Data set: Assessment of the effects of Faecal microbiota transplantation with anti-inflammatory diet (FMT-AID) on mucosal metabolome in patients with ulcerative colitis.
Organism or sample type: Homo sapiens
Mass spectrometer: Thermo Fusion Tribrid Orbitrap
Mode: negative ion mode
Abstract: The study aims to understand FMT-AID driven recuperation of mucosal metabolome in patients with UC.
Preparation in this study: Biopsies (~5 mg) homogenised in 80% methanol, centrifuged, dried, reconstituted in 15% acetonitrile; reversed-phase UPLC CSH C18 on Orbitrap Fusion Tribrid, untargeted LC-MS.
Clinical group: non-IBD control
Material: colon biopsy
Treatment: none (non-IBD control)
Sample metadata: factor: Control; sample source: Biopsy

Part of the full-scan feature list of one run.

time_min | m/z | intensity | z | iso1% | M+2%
8.39 | 191.0349 | 1.4e4 | - | - | -
8.39 | 267.5458 | 1.4e4 | - | - | -
8.39 | 423.0911 | 1.3e4 | - | - | -
8.39 | 205.0871 | 9.1e3 | - | - | -
8.39 | 178.0509 | 6.0e3 | - | - | -
8.39 | 71.0136 | 5.7e3 | - | - | -
8.39 | 255.0334 | 5.1e3 | - | - | -
8.42 | 259.1189 | 5.1e4 | - | - | -
8.42 | 237.1134 | 2.3e4 | - | - | -
8.42 | 91.0012 | 1.7e4 | - | - | -
8.42 | 287.0229 | 1.3e4 | - | - | -
8.42 | 167.0349 | 9.2e3 | - | - | -
8.42 | 475.0125 | 8.2e3 | - | - | -
8.42 | 153.0031 | 7.1e3 | - | - | -
8.42 | 231.5532 | 6.6e3 | - | - | -
8.45 | 91.0132 | 4.6e4 | - | - | -
8.45 | 243.1239 | 3.0e4 | - | - | -
8.45 | 213.0744 | 2.6e4 | - | - | -
8.45 | 203.4987 | 1.3e4 | - | - | -
8.45 | 452.1500 | 1.3e4 | - | - | -
8.45 | 241.0731 | 9.6e3 | - | - | -
8.45 | 323.1249 | 9.1e3 | - | - | -
8.45 | 116.9423 | 7.5e3 | - | - | -
8.48 | 171.1026 | 9.4e4 | 1 | 8 | -
8.48 | 317.1508 | 2.1e4 | - | - | -
8.48 | 772.3380 | 1.9e4 | 1 | 39 | -
8.48 | 289.1294 | 1.6e4 | - | - | -
8.48 | 814.3847 | 1.3e4 | - | - | -
8.48 | 253.1084 | 1.2e4 | - | - | -
8.48 | 178.9573 | 8.6e3 | - | - | -
8.48 | 255.1140 | 7.6e3 | - | - | -
8.51 | 172.9914 | 5.3e4 | - | - | -
8.51 | 171.0121 | 2.1e4 | - | - | -
8.51 | 245.1396 | 1.9e4 | - | - | -
8.51 | 349.9068 | 1.4e4 | - | - | -
8.51 | 130.9288 | 1.4e4 | - | - | -
8.51 | 331.1302 | 1.3e4 | - | - | -
8.51 | 251.0309 | 9.5e3 | - | - | -
8.51 | 237.0617 | 8.3e3 | - | - | -
8.51 | 526.8492 | 7.7e3 | - | - | -
8.54 | 211.0976 | 2.7e4 | - | - | -
8.54 | 162.0560 | 1.2e4 | - | - | -
8.54 | 117.9248 | 1.0e4 | - | - | -
8.54 | 375.1200 | 8.7e3 | - | - | -
8.54 | 232.9352 | 7.1e3 | - | - | -
8.54 | 223.0612 | 6.0e3 | - | - | -
8.56 | 384.9356 | 3.7e4 | - | - | -
8.56 | 246.0750 | 3.2e4 | - | - | -
8.56 | 233.0573 | 2.0e4 | - | - | -
8.56 | 225.1133 | 1.8e4 | - | - | -
8.56 | 275.1502 | 1.6e4 | - | - | -
8.56 | 267.1240 | 1.5e4 | - | - | -
8.56 | 255.1239 | 1.3e4 | - | - | -
8.56 | 260.9023 | 1.3e4 | - | - | -
8.56 | 458.8617 | 1.2e4 | - | - | -
8.56 | 464.8787 | 1.0e4 | - | - | -
8.56 | 202.0721 | 8.8e3 | - | - | -
8.59 | 378.9186 | 9.6e4 | - | - | -
8.59 | 214.1449 | 8.7e4 | - | - | -
8.59 | 202.9970 | 6.5e4 | - | - | -
8.59 | 446.9061 | 4.3e4 | - | - | -
8.59 | 232.5611 | 4.0e4 | - | - | -
8.59 | 185.0819 | 3.9e4 | - | - | -
8.59 | 514.8935 | 2.3e4 | - | - | -
8.59 | 286.0948 | 1.7e4 | - | - | -
8.59 | 520.9105 | 1.0e4 | - | - | -
8.59 | 374.9066 | 1.0e4 | - | - | -
8.59 | 218.9635 | 9.6e3 | - | - | -
8.59 | 324.8825 | 8.6e3 | - | - | -
8.59 | 233.0672 | 6.7e3 | - | - | -
8.59 | 353.8960 | 6.7e3 | - | - | -
8.59 | 333.9383 | 6.6e3 | - | - | -
8.59 | 153.0556 | 6.4e3 | - | - | -
8.62 | 146.9232 | 5.4e4 | - | - | -
8.62 | 173.1183 | 4.8e4 | - | - | -
8.62 | 199.0976 | 4.5e4 | - | - | -
8.62 | 231.0516 | 3.3e4 | - | - | -
8.62 | 440.8891 | 3.1e4 | - | - | -
8.62 | 508.8766 | 2.0e4 | - | - | -
8.62 | 266.0180 | 1.7e4 | - | - | -
8.62 | 390.8745 | 1.5e4 | - | - | -
8.62 | 171.9469 | 1.1e4 | - | - | -
8.62 | 112.9877 | 1.1e4 | - | - | -
8.62 | 213.9639 | 1.0e4 | - | - | -
8.62 | 246.9366 | 8.1e3 | - | - | -
8.62 | 177.9030 | 7.7e3 | - | - | -
8.62 | 216.9767 | 5.5e3 | - | - | -
8.65 | 185.0383 | 2.5e4 | - | - | -
8.65 | 319.1665 | 2.1e4 | - | - | -
8.65 | 155.0712 | 1.8e4 | - | - | -
8.65 | 582.8811 | 1.2e4 | - | - | -
8.65 | 130.9277 | 1.2e4 | - | - | -
8.65 | 217.1446 | 1.2e4 | - | - | -
8.65 | 328.8897 | 1.0e4 | - | - | -
8.65 | 200.9864 | 8.2e3 | - | - | -
8.65 | 339.8780 | 7.3e3 | - | - | -
8.65 | 126.9791 | 7.2e3 | - | - | -
8.65 | 456.8616 | 7.1e3 | - | - | -
8.65 | 436.8772 | 6.9e3 | - | - | -
8.68 | 316.9481 | 9.0e4 | - | - | -
